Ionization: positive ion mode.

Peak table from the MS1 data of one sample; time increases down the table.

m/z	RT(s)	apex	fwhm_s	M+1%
709.794	156	1.3e4	2	-
828.422	156	1.1e4	2	-
207.149	156	7.2e3	2	-
621.319	156	6.3e3	2	-
828.591	156	6.1e3	2	-
621.445	156	5.5e3	3	-
993.711	156	4.4e3	2	-
621.573	156	4.2e3	3	-
827.754	156	4.2e3	2	81
621.196	156	3.7e3	2	70
834.421	156	3.5e3	2	-
993.507	156	3.2e3	3	-
425.142	157	1.5e4	2	-
671.779	157	7.4e3	2	69
608.300	157	7.0e3	2	62
399.522	157	7.0e3	2	64
460.843	157	6.7e3	1	-
177.138	157	3.8e3	6	-
605.328	157	3.1e3	2	-
663.376	157	8.3e3	2	-
455.236	157	6.0e3	2	80
273.951	157	5.7e3	2	-
341.682	157	4.8e3	1	-
341.933	157	4.0e3	2	-
366.204	157	3.2e3	2	-
383.893	158	4.8e3	3	72
246.170	158	7.4e3	3	-
733.846	158	3.8e3	2	-
725.395	159	9.4e3	2	69
363.205	159	7.5e3	3	37
363.456	159	5.5e3	2	-
736.390	159	3.5e3	2	65
507.928	159	1.0e4	2	49
564.970	159	5.4e3	2	90
350.111	159	5.4e3	2	24
446.262	159	5.1e3	2	30
257.975	159	5.1e3	2	25
190.089	159	4.4e3	2	-
484.599	159	3.9e3	2	-
424.234	159	3.8e3	2	-
390.434	159	3.5e3	2	-
362.187	159	4.8e3	1	40
325.206	160	4.3e3	2	-
236.995	160	4.1e3	3	-
487.301	160	3.2e3	2	-
371.225	160	1.3e4	2	18
491.253	160	7.3e3	2	-
519.767	160	6.9e3	2	51
493.786	160	5.5e3	2	-
494.279	160	3.8e3	3	-
667.095	160	6.9e3	2	-
218.977	160	4.6e3	3	-
666.844	161	4.7e3	3	114
236.073	161	3.7e3	2	-
255.010	161	3.2e3	10	-
273.951	161	5.8e3	2	-
417.701	161	1.5e4	2	-
556.263	161	1.0e4	2	76
814.914	161	9.2e3	2	83
377.144	161	6.8e3	2	-
537.613	161	5.0e3	3	-
474.255	161	4.9e3	2	45
336.192	161	4.2e3	2	-
399.125	161	3.7e3	2	-
417.453	161	1.6e4	2	49
328.158	161	7.7e3	2	-
672.348	161	4.3e3	3	96
335.617	162	8.2e3	2	-
512.609	162	3.1e3	2	-
147.091	162	1.3e4	4	14
541.283	162	1.2e4	3	46
215.125	162	1.1e4	4	-
575.298	162	5.8e3	3	96
330.203	162	5.2e3	2	-
504.585	162	3.8e3	4	87
778.136	162	3.2e3	2	-
207.123	162	3.0e3	2	-
397.195	162	9.4e3	2	39
393.759	162	5.9e3	2	-
758.975	162	3.2e3	2	-
468.259	163	4.4e3	2	63
437.864	163	4.1e3	2	74
688.397	163	3.1e3	3	-
688.407	163	3.6e3	4	55
118.122	163	6.5e3	35	-
573.302	163	5.3e3	3	-
486.589	163	3.8e3	2	48
578.801	163	3.6e3	2	-
583.700	163	3.1e3	2	-
524.611	164	1.2e4	2	76
491.934	164	1.1e4	2	77
622.800	164	7.3e3	2	25
236.999	164	5.2e3	8	-
257.975	164	5.2e3	7	-
486.754	164	3.1e3	3	-
737.394	164	4.4e3	2	69
394.872	164	4.1e3	2	-
737.888	164	3.2e3	2	-
409.183	164	6.0e3	3	23
492.606	164	3.9e3	3	-
600.868	165	7.5e3	3	-
670.845	165	4.1e3	2	56
415.254	165	8.2e3	2	-
600.874	165	7.2e3	2	42
371.133	165	6.5e3	2	-
236.070	165	3.6e3	3	-
456.685	165	3.3e3	1	-
538.530	165	3.2e3	2	-
256.954	165	3.2e3	10	-
300.198	165	1.1e4	3	33
548.293	165	9.9e3	1	-
272.933	165	8.0e3	13	-
263.138	165	7.4e3	2	-
433.280	165	5.5e3	2	-
599.389	166	2.3e4	2	-
365.866	166	1.2e4	2	55
418.554	166	1.2e4	1	66
360.237	166	7.0e3	2	25
525.868	166	8.9e3	2	-
525.665	166	7.6e3	2	-
526.065	166	7.6e3	2	-
657.083	166	6.1e3	2	45
627.327	166	4.9e3	2	62
384.876	166	3.4e3	3	77
343.132	166	9.1e3	3	-
507.938	166	7.8e3	2	87
526.270	166	5.4e3	2	-
656.827	166	4.6e3	2	103
315.695	166	4.4e3	2	-
536.539	166	4.0e3	2	76
456.239	166	3.2e3	3	-
536.787	167	5.8e3	2	-
544.627	167	5.0e3	2	79
456.496	167	3.4e3	2	-
381.456	167	3.2e3	3	-
428.173	167	8.0e3	2	42
106.086	167	6.4e3	2	-
817.388	167	5.9e3	2	41
397.225	167	5.0e3	2	52
375.222	167	8.2e3	2	21
441.788	167	3.2e3	2	57
609.295	168	1.1e4	2	35
245.135	168	4.9e3	2	-
462.255	168	5.3e3	1	-
575.315	168	3.5e3	2	-
314.067	168	1.2e4	3	16
443.269	168	7.4e3	1	-
305.150	168	6.3e3	3	43
703.359	169	1.5e4	2	31
472.277	169	3.7e3	5	45
406.677	169	3.2e3	2	-
578.302	169	4.0e3	2	83
371.157	169	1.2e4	3	43
273.951	169	6.0e3	11	-
236.070	169	3.7e3	37	-
282.903	169	3.1e3	14	-
521.782	170	5.6e3	2	65
278.027	170	3.1e3	7	-
492.290	170	8.2e3	2	51
424.159	170	5.0e3	2	-
809.365	170	3.1e3	2	-
481.261	170	1.6e4	2	-
433.538	170	5.1e3	2	54
459.275	170	4.4e3	2	-
218.977	170	4.1e3	5	-
552.285	170	3.2e3	3	-
476.305	171	2.3e4	2	19
597.992	171	5.8e3	3	30
308.480	171	5.4e3	3	-
595.784	171	3.6e3	2	91
471.940	171	3.1e3	2	-
307.481	171	2.4e4	3	25
431.999	171	1.1e4	3	22
597.986	171	6.0e3	3	29
299.492	171	4.1e3	3	-
147.034	171	4.0e3	9	-
502.319	172	6.9e3	2	-
598.807	172	3.2e3	3	105
601.819	172	3.1e3	3	86
565.607	172	3.7e3	2	-
730.410	172	3.4e3	2	-
500.188	172	3.3e3	2	67
333.798	172	3.1e3	2	-
402.691	172	9.3e3	3	46
785.390	172	7.9e3	3	80
475.242	172	7.8e3	3	-
501.602	172	6.4e3	2	99
469.750	172	4.2e3	2	-
469.495	172	3.1e3	2	-
531.792	173	2.2e4	2	58
886.521	173	1.4e4	2	47
393.955	173	1.3e4	2	-
558.750	173	1.0e4	2	48
521.537	173	9.8e3	2	-
402.939	173	8.2e3	2	-
536.579	173	6.6e3	2	93
372.836	173	6.5e3	2	51
354.861	173	6.4e3	2	54
542.777	173	3.3e3	2	-
698.367	173	7.1e3	3	36
550.768	173	6.9e3	3	86
580.830	173	6.8e3	2	-
368.662	173	3.8e3	4	43
416.245	173	6.9e3	2	40
577.553	173	4.2e3	2	-
577.299	173	3.7e3	1	85
379.740	174	5.0e3	3	50
463.586	174	3.8e3	3	-
598.797	174	3.6e3	1	78
585.323	174	4.4e3	2	67
551.823	174	3.1e3	2	55
520.331	175	1.8e4	2	-
423.258	175	1.2e4	2	43
525.285	175	1.1e4	2	22
584.295	175	3.5e3	2	50
295.157	175	3.1e3	2	-
394.859	175	5.0e3	3	45
572.814	176	7.3e3	2	65
471.260	176	6.6e3	2	29
591.780	176	3.4e3	2	74
583.801	176	3.2e3	2	-
304.210	176	1.1e4	2	21
471.009	176	5.5e3	3	52
255.942	176	1.3e4	6	-
515.952	176	8.3e3	2	89
532.620	176	4.6e3	2	88
611.355	177	4.2e3	2	-
400.240	177	1.2e4	2	68
599.850	177	8.3e3	2	69
610.845	177	6.9e3	2	-
514.804	177	6.0e3	2	61
582.254	177	3.6e3	2	60
448.211	177	8.5e3	2	68
571.330	177	6.4e3	2	23
388.503	177	5.1e3	2	-
441.268	177	3.0e3	2	-
584.991	178	3.2e3	3	-
439.246	178	3.2e3	3	-
438.996	178	4.2e3	3	44
154.004	178	3.8e3	72	-
441.507	178	3.7e3	1	54
588.345	178	3.6e3	2	73
564.359	178	1.1e4	2	-
531.731	178	5.1e3	2	-
461.748	178	3.5e3	2	-
276.126	179	5.9e3	3	-
282.903	179	3.4e3	9	-
648.330	179	5.3e3	3	-
648.839	179	3.6e3	2	-
468.713	179	3.1e3	3	-
611.969	179	9.5e3	2	122
459.981	179	5.6e3	2	-
304.486	179	4.5e3	2	36
456.223	179	3.6e3	3	53
183.185	180	4.0e3	2	-
436.752	180	1.7e4	2	-
112.978	180	1.5e4	251	-
257.164	180	5.9e3	2	-
664.664	180	5.6e3	2	102
147.037	180	4.3e3	6	-
328.134	180	5.8e3	2	-
237.210	181	6.6e3	2	-
556.329	181	4.3e3	2	-
473.409	181	3.3e3	2	-
316.052	181	1.9e4	1	-
318.877	181	1.2e4	2	-
188.917	181	1.1e4	1	-
273.954	181	8.7e3	8	-
120.079	181	7.9e3	1	-
100.111	181	7.2e3	1	-
272.933	181	9.7e3	15	-
502.289	181	8.6e3	3	-
541.285	181	8.2e3	2	62
255.945	182	1.5e4	6	-
177.952	182	5.6e3	30	-
176.554	182	4.3e3	47	-
472.769	182	3.6e3	3	-
282.903	182	3.5e3	2	-
523.302	182	5.0e3	2	77
608.385	182	7.5e3	2	-
553.948	182	7.4e3	2	95
548.273	182	6.2e3	2	-
613.333	182	4.7e3	2	-
407.915	183	5.4e3	2	-
274.137	183	3.4e3	2	-
537.910	183	7.3e3	3	83
643.328	183	3.1e3	2	77
520.270	184	1.2e4	2	77
930.289	184	3.4e3	2	-
780.389	184	3.0e3	2	-
472.278	184	5.4e3	3	59
539.789	184	4.5e3	3	99
524.940	184	3.8e3	2	105
609.560	184	5.8e3	2	77
443.770	185	8.2e3	2	47
609.807	185	6.6e3	2	44
570.924	185	3.9e3	2	-
558.275	185	1.7e4	2	78
817.936	185	1.1e4	2	95
836.906	185	6.0e3	3	88
828.922	185	4.7e3	2	100
481.234	185	4.4e3	2	72
576.254	185	4.2e3	2	91
553.285	185	3.7e3	2	73
503.281	185	3.1e3	3	-
491.256	185	1.2e4	2	80
255.942	185	1.2e4	2	-
556.990	185	7.4e3	3	110
736.378	185	5.0e3	2	48
273.951	185	5.1e3	4	-
326.067	185	4.0e3	2	-
657.362	185	3.1e3	2	-
539.301	186	6.0e3	2	80
590.817	186	8.0e3	2	-
147.035	186	4.1e3	14	-
243.206	187	1.7e4	3	-
256.954	187	3.1e3	22	-
326.827	187	9.4e3	2	59
489.733	187	8.1e3	2	60
680.359	187	5.9e3	2	46
940.499	187	3.9e3	3	-
675.632	188	6.5e3	2	107
912.499	188	6.1e3	2	51
475.728	188	5.7e3	3	60
317.490	188	4.2e3	3	-
218.977	188	4.5e3	11	-
567.280	188	3.2e3	3	36
255.010	188	3.1e3	8	-
273.166	189	1.5e4	4	-
713.684	189	7.0e3	2	113
236.999	189	5.0e3	2	-
716.377	189	3.4e3	3	45
713.420	189	3.0e3	2	-
412.258	189	5.4e3	2	-
464.018	189	3.9e3	2	52
573.308	189	3.8e3	3	-
716.625	189	3.2e3	3	-
173.081	189	4.5e3	3	-
260.185	189	4.2e3	2	-
464.273	189	3.8e3	2	-
301.073	189	3.6e3	110	-
291.111	189	3.3e3	6	-
229.142	190	2.0e4	4	12
217.107	190	7.8e3	2	-
599.690	190	4.0e3	2	-
599.490	190	5.0e3	2	-
599.290	190	3.4e3	2	-
204.105	190	3.8e3	2	-
241.105	191	4.5e3	2	-
505.297	191	3.4e3	2	-
619.288	191	3.1e3	2	-
521.807	191	5.5e3	2	57
477.303	191	4.6e3	2	-
638.255	191	3.1e3	3	79
827.375	191	4.1e3	2	67
612.877	191	3.7e3	2	61
503.532	192	4.5e3	3	74
188.070	193	4.4e3	4	-
503.781	193	5.0e3	3	-
271.114	193	4.9e3	2	-
282.907	193	3.4e3	3	-
619.342	193	9.7e3	2	31
523.311	193	3.9e3	2	102
329.152	193	3.7e3	2	-
126.991	194	5.0e3	17	-
218.974	194	4.2e3	6	-
633.538	194	3.6e3	3	-
791.422	195	3.8e3	2	57
218.151	195	6.2e3	6	-
671.841	195	5.3e3	2	80
272.933	195	8.2e3	2	-
232.169	195	3.6e3	2	-
256.954	195	3.3e3	5	-
633.337	196	1.6e4	2	54
641.322	196	1.6e4	2	63
259.203	196	2.4e4	1	-
427.882	196	1.8e4	2	69
440.534	196	3.9e3	2	-
422.556	196	3.8e3	2	-
203.063	196	1.1e4	4	14
563.811	196	3.9e3	2	77
282.903	196	3.5e3	3	-
237.002	197	5.2e3	3	-
273.951	197	5.0e3	2	-
553.785	197	4.0e3	3	-
149.043	197	6.1e3	2	-
553.529	197	3.7e3	3	74
299.110	198	2.1e4	2	13
167.549	198	5.2e3	234	-
315.077	198	4.2e3	3	-
732.393	198	3.1e3	3	-
406.653	198	2.2e4	2	41
272.933	198	8.6e3	3	-
425.625	198	6.3e3	2	37
774.350	198	5.1e3	2	42
643.258	198	3.9e3	1	-
398.664	198	3.3e3	2	54
256.954	198	3.2e3	2	-
605.678	199	3.7e3	2	57
666.854	199	3.1e3	3	-
